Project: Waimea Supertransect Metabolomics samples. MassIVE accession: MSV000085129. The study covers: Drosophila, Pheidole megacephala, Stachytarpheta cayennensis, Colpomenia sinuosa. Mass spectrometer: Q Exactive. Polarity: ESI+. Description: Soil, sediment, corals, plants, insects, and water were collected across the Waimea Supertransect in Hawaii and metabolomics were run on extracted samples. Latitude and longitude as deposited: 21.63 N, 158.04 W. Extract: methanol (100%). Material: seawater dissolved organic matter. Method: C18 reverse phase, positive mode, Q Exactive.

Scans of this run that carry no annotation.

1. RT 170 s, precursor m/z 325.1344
Product m/z	I
173.0965	306
175.0759	211
177.0924	183
201.0915	285
219.0666	209
219.1027	194
229.0867	247
279.1256	192
279.1705	303
289.1090	318
293.1140	393
307.0840	300
307.1237	474
325.1301	999

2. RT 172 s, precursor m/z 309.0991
Product m/z	I
115.0760	242
185.0970	235
189.0920	231
203.0686	292
203.1062	278
217.0869	202
231.0664	223
245.0821	261
249.1228	189
277.0811	269
277.1187	248
291.0907	340
291.1310	325
309.0984	999

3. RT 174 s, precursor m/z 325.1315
Product m/z	I
163.0760	158
173.0967	172
205.0861	172
219.0654	163
247.0605	188
247.0976	152
261.1140	223
279.1237	161
289.1092	176
293.1121	187
307.0822	197
307.1216	372
308.1141	180
325.1302	999

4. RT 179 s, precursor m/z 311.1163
Product m/z	I
105.0339	544
173.0960	660
177.0908	554
187.0752	558
191.0695	664
201.0912	741
205.0855	707
219.1002	725
233.0788	713
247.0959	999
265.1061	610
275.1356	750
293.1029	969
293.1488	738

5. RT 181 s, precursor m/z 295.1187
Product m/z	I
133.1016	578
161.0960	619
175.0752	553
189.0910	870
203.0699	528
203.1063	546
207.1011	901
217.0844	523
231.1012	954
232.1700	680
249.1109	799
253.1073	961
277.1108	999
278.1749	788

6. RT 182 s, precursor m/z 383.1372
Product m/z	I
109.0659	156
147.0815	153
159.0814	157
172.0767	200
190.0875	234
215.1090	149
259.0987	207
305.1060	150
319.1211	153
320.1165	155
348.1129	175
351.1190	174
365.1224	299
383.1428	999

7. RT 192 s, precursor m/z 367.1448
Product m/z	I
187.1128	254
201.0908	224
215.1071	240
243.1024	213
257.0918	241
261.1127	215
275.0996	199
303.1254	233
307.1216	204
317.1114	256
331.1203	269
335.1222	345
349.1296	489
367.1395	999

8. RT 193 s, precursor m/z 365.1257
Product m/z	I
109.0654	167
213.0917	162
227.1075	164
241.1230	165
287.0989	156
301.1093	206
301.1399	208
305.1066	181
306.2058	292
329.1396	219
333.1067	344
347.1129	303
347.1571	292
365.1234	999

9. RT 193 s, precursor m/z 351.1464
Product m/z	I
164.0710	296
173.0971	172
217.0872	164
227.1071	211
245.1156	214
273.1122	240
287.1307	212
301.1181	164
305.1404	195
315.1259	170
319.1297	228
333.0958	200
333.1383	360
351.1475	999

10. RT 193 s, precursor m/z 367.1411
Product m/z	I
173.0966	192
201.0905	211
243.1024	180
257.1155	204
271.0974	190
289.1102	260
303.1250	256
317.1117	260
321.1351	185
331.1189	209
335.1222	323
349.0951	208
349.1316	413
367.1392	999

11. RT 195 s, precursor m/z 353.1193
Product m/z	I
173.0963	319
215.0699	297
229.1222	339
247.0961	357
257.1167	317
275.0937	353
275.1279	425
289.1077	359
307.1179	331
317.1393	349
321.1042	421
335.1138	586
335.1511	293
353.1218	999

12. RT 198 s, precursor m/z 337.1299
Product m/z	I
189.0917	246
203.1074	230
213.0913	239
227.1063	213
231.1011	408
241.0857	245
245.1154	208
259.0945	304
273.1133	349
291.1270	310
301.1088	224
319.1195	469
319.1575	223
337.1276	999

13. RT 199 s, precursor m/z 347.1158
Product m/z	I
121.0657	148
135.0811	193
163.0762	153
227.1084	156
241.0885	152
283.1344	163
311.1305	162
312.1174	182
315.0987	189
315.1360	205
329.0690	144
329.1101	265
329.1441	204
347.1155	999

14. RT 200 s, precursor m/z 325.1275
Product m/z	I
173.0966	325
187.1120	345
201.0913	542
205.0855	359
215.1065	335
219.1015	462
229.0867	359
233.0804	350
247.0967	612
261.1124	547
265.1070	358
289.1079	378
307.1180	635
325.1272	999

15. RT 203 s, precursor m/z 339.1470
Product m/z	I
119.0860	369
173.0966	351
201.0916	387
215.1075	481
219.0657	406
233.0811	373
233.1167	412
243.1022	451
261.0776	386
261.1139	543
275.1298	600
303.1245	485
321.1374	714
339.1450	999

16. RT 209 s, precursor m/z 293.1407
Product m/z	I
173.0966	505
187.0756	429
187.1120	494
201.0913	472
205.0856	420
215.1063	592
229.1230	504
233.0792	610
233.1165	453
247.0959	548
247.1328	522
275.0939	610
275.1289	687
293.1385	999

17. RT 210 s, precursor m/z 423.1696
Product m/z	I
89.0604	452
109.0654	305
133.0866	330
149.0603	293
173.0972	292
201.0918	366
257.1186	364
285.1138	295
313.1447	295
359.1489	329
387.1441	302
391.1454	311
405.1563	465
423.1698	999

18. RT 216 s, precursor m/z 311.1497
Product m/z	I
173.0963	622
177.0915	606
187.1120	640
191.0703	723
191.1066	641
205.0859	691
205.1225	669
219.1014	675
233.0812	686
233.1172	999
247.1331	768
275.1285	667
293.1388	883
311.1485	690

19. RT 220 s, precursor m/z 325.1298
Product m/z	I
173.0964	556
187.1121	837
201.0914	593
205.0860	631
205.1225	592
215.1069	620
219.1019	802
233.0811	574
233.1168	569
247.0970	999
265.1080	592
307.1187	643
307.1548	625
325.1269	978

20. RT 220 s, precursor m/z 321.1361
Product m/z	I
158.0603	250
173.0964	239
187.1121	265
201.0913	260
215.1067	365
229.1221	273
243.1002	324
257.1176	222
261.0740	200
261.1107	257
275.1287	292
303.1250	394
303.1606	309
321.1357	999

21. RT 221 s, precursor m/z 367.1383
Product m/z	I
147.0441	786
173.0967	462
201.0913	431
215.1066	458
261.1121	463
271.1334	466
289.0378	532
289.1078	519
303.1238	420
303.1547	424
331.1552	541
349.1275	680
349.1628	485
367.1375	999

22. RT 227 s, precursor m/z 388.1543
Product m/z	I
167.0706	999
219.1008	545
233.1175	576
247.0968	560
261.1122	590
275.1284	729
293.1026	963
321.0973	674
321.1339	763
335.1494	660
339.1076	691
353.1236	865
353.1602	892
371.1320	559

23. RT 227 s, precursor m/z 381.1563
Product m/z	I
109.0656	343
201.0918	361
215.1067	369
229.1224	373
243.1014	439
257.1170	431
261.1126	360
275.1284	417
285.1131	336
303.1237	604
317.1389	368
331.1193	383
363.1436	521
381.1536	999

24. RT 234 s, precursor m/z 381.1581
Product m/z	I
201.0908	583
215.1073	443
229.1225	465
243.1025	534
243.1380	401
257.1177	630
275.1285	422
289.1076	474
303.1235	753
321.1339	424
345.1714	432
349.1295	443
363.1429	502
381.1535	999

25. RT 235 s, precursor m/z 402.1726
Product m/z	I
113.0239	585
155.0342	999
183.0291	694
247.0976	444
261.1130	422
289.1078	512
307.1185	656
321.1340	413
335.1127	637
335.1501	488
349.1658	437
353.1240	631
367.1387	678
367.1768	457

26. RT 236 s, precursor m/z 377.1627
Product m/z	I
211.1115	159
229.1226	184
239.1070	158
253.1228	233
257.1184	211
271.1339	193
299.0921	183
299.1289	319
313.1448	200
317.1411	177
345.1394	260
359.1494	381
359.1872	200
377.1606	999

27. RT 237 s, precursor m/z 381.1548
Product m/z	I
163.0757	365
187.1123	366
201.0912	395
215.1068	401
243.1014	517
257.1180	559
285.1130	430
289.1081	389
303.1232	630
303.1601	412
331.1183	408
349.1295	419
363.1427	471
381.1525	999

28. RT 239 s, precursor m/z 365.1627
Product m/z	I
105.0705	327
188.1074	482
227.1070	350
241.1224	365
269.1179	377
273.1132	299
287.1287	536
301.1444	355
305.1396	337
315.1230	328
319.1545	315
333.1346	304
347.1494	454
365.1595	999

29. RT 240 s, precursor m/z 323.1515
Product m/z	I
161.0962	393
175.1120	423
189.0914	409
203.1067	619
217.1226	529
231.0655	441
231.1013	557
245.1175	758
259.1336	430
263.1286	523
277.1439	462
291.1234	502
305.1388	648
323.1488	999

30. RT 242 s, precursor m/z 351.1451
Product m/z	I
189.0913	355
199.1119	376
203.1067	359
213.0916	395
227.1073	356
231.1018	473
245.1176	526
255.1387	360
273.1130	543
273.1487	440
315.1594	461
333.1338	434
333.1705	617
351.1429	999

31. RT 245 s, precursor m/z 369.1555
Product m/z	I
161.0963	210
189.0916	283
203.0702	209
203.1071	257
213.0917	199
217.0868	243
217.1222	190
231.1015	360
245.1175	292
259.0976	280
273.1138	232
291.1242	304
319.1192	248
369.1524	999

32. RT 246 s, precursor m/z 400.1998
Product m/z	I
245.1176	519
259.1332	466
273.1129	579
277.1441	421
287.1284	580
305.1388	802
319.1546	486
323.1491	413
333.1342	789
347.1490	605
351.1073	457
351.1447	713
365.1600	999
365.1977	429

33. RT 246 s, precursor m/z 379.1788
Product m/z	I
173.0959	428
213.1268	456
227.1073	451
241.1215	468
273.1479	428
283.1339	596
287.0948	425
287.1292	434
301.1441	856
319.1542	509
343.1546	468
347.1525	488
361.1650	744
379.1758	999

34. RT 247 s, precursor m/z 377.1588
Product m/z	I
99.0448	225
239.1078	244
253.1233	216
257.1176	233
271.1335	225
281.1176	222
285.1140	215
299.1281	416
317.1396	276
341.1756	248
345.1344	244
359.1487	397
359.1865	364
377.1586	999

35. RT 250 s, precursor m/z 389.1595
Product m/z	I
135.0812	168
149.0966	194
161.0966	162
173.0963	186
189.0905	166
283.1336	194
311.1285	200
311.1607	197
329.1415	205
343.1912	181
357.1375	161
371.1523	262
371.1851	314
389.1589	999

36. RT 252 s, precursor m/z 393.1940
Product m/z	I
199.1120	513
241.1224	564
255.1023	630
273.1471	550
283.1337	616
297.1491	870
315.1230	537
315.1600	905
329.1758	615
333.1658	518
343.1552	510
361.1667	673
375.1828	905
393.1921	999

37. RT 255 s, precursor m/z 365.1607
Product m/z	I
199.1118	375
203.1069	351
227.1068	517
231.1014	402
241.1228	394
245.1173	459
259.1336	484
273.1129	429
287.1286	635
315.1232	411
333.1340	433
347.1489	468
347.1860	421
365.1585	999

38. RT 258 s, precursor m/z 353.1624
Product m/z	I
173.0963	835
187.1122	571
201.0914	621
215.1067	955
219.1020	555
229.1225	631
233.1172	679
243.1016	720
261.1124	999
275.1287	845
293.1391	555
303.1232	696
321.1345	831
353.1607	779

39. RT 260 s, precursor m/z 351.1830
Product m/z	I
173.0965	636
213.1273	574
231.1022	786
259.0963	578
259.1335	701
273.1129	816
273.1491	906
277.1440	578
291.1230	776
301.1440	699
319.1181	622
319.1549	687
333.1698	770
351.1806	999

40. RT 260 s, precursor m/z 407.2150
Product m/z	I
227.1074	571
231.1015	425
255.1386	446
269.1186	422
269.1532	516
297.1501	567
311.1662	522
315.1610	780
329.1769	502
357.1714	985
371.1872	535
375.1844	489
389.1985	726
407.2090	999

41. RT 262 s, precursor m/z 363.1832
Product m/z	I
123.0808	362
157.1015	349
225.1276	347
229.1218	346
267.1387	392
271.0973	356
271.1332	370
285.1132	438
285.1494	612
303.1600	400
313.1446	386
331.1552	624
345.1706	735
363.1807	999

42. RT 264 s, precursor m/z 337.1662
Product m/z	I
189.0913	584
203.1070	652
217.0869	595
217.1225	899
231.1024	598
231.1385	705
241.1227	545
245.1177	744
259.1330	999
277.1444	777
287.1286	590
305.1392	915
319.1546	781
337.1641	990

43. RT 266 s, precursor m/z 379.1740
Product m/z	I
123.0807	364
213.0916	371
227.1067	441
241.1225	526
255.1387	383
259.1335	362
269.1176	379
287.1286	478
301.1443	704
319.1549	452
329.1387	429
347.1495	604
361.1634	382
379.1746	999

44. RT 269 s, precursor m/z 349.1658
Product m/z	I
145.1013	261
187.1117	259
215.1070	319
229.1228	395
243.1382	373
257.1173	330
271.1336	412
289.1440	394
299.1278	268
303.1595	258
317.1392	430
331.1543	409
331.1915	409
349.1641	999

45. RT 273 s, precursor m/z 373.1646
Product m/z	I
93.0705	180
107.0860	175
133.1016	174
157.1016	193
175.1115	174
203.1077	182
253.1238	225
295.1333	182
313.1443	303
324.1528	198
341.1393	181
355.1519	214
355.1935	249
373.1637	999

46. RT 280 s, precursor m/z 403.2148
Product m/z	I
95.0865	265
99.0446	570
107.0859	301
119.0863	342
121.1021	264
175.1128	265
325.1494	342
325.1758	345
343.1553	261
343.1927	260
353.1758	309
371.1879	311
385.2035	431
403.2142	999

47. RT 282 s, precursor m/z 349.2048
Product m/z	I
173.0962	504
211.1124	532
215.1068	546
229.1225	665
243.1387	570
257.1171	653
271.1337	809
289.1079	496
289.1440	785
317.1387	999
317.1759	787
331.1543	566
331.1912	734
349.2018	975

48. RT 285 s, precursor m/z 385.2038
Product m/z	I
105.0706	252
107.0865	271
119.0858	298
133.1021	266
159.1182	274
161.0971	269
171.1175	274
173.0964	353
215.1073	353
325.1435	289
325.1814	265
367.1539	264
367.1925	327
385.2029	999

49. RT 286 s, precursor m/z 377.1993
Product m/z	I
119.0860	390
187.1123	350
229.1223	335
243.1024	368
271.1346	412
285.1125	347
285.1495	430
299.1653	730
317.1772	362
327.1597	378
345.1407	410
345.1719	552
359.1554	398
377.1957	999

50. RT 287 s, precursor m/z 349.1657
Product m/z	I
187.1124	280
201.1279	280
215.1068	281
229.1224	386
243.1018	268
243.1379	272
257.1176	438
271.1335	393
275.1288	269
289.1439	430
317.1390	455
331.1542	278
331.1909	435
349.1641	999

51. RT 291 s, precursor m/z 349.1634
Product m/z	I
187.1119	412
215.1069	372
229.1227	497
243.1382	393
257.1172	553
271.1334	604
271.1695	402
275.1281	454
289.1440	599
299.1286	401
317.1386	504
317.1750	384
331.1918	532
349.1638	999

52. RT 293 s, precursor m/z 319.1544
Product m/z	I
157.1013	229
171.1170	231
199.1121	385
213.1275	267
217.1225	224
227.1066	307
231.1373	238
241.1228	307
245.1175	319
259.0975	310
259.1324	443
287.1283	343
301.1799	325
319.1534	999

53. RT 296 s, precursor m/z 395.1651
Product m/z	I
95.0862	140
107.0860	131
119.0862	131
121.1018	125
133.1012	143
135.0806	153
159.1170	146
215.1077	136
243.1016	172
243.1393	132
285.1497	138
303.1613	141
363.1806	129
395.1703	999

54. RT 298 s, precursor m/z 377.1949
Product m/z	I
121.1017	315
133.1013	368
187.1487	445
257.1182	373
257.1535	354
285.1127	332
285.1490	332
299.1647	473
317.1751	382
327.1596	335
345.1699	537
359.1889	383
359.2197	336
377.1953	999

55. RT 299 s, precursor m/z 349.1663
Product m/z	I
145.1016	293
157.1015	318
187.1119	311
215.1066	338
229.1227	419
257.1173	355
257.1542	371
271.1361	322
271.1681	393
289.1442	410
317.1387	450
317.1756	504
331.1909	365
349.1637	999

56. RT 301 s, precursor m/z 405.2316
Product m/z	I
95.0859	658
107.0858	621
123.0808	635
133.1011	623
145.1017	648
147.1171	573
253.1219	744
313.1439	784
327.1593	765
355.1914	720
373.1611	735
373.2019	578
387.2203	695
405.2284	999

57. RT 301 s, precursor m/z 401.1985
Product m/z	I
93.0704	178
95.0861	194
107.0860	150
121.1018	166
135.0807	165
145.1019	157
161.0969	160
221.0815	175
327.1600	153
341.1396	164
369.1689	256
383.1826	213
383.2272	190
401.1963	999

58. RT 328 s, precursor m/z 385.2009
Product m/z	I
81.0705	154
95.0861	218
107.0861	154
109.1018	161
115.0760	190
119.0860	158
135.0810	181
145.1019	137
293.1537	179
307.1691	230
325.1808	245
339.2316	144
353.1747	308
385.1999	999

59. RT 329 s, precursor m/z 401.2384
Product m/z	I
93.0708	63
95.0863	68
111.0449	58
129.0553	56
135.0812	82
175.1132	55
201.1130	56
295.1703	51
323.2027	82
341.1753	74
341.2152	60
369.1692	61
369.2090	105
401.2341	999
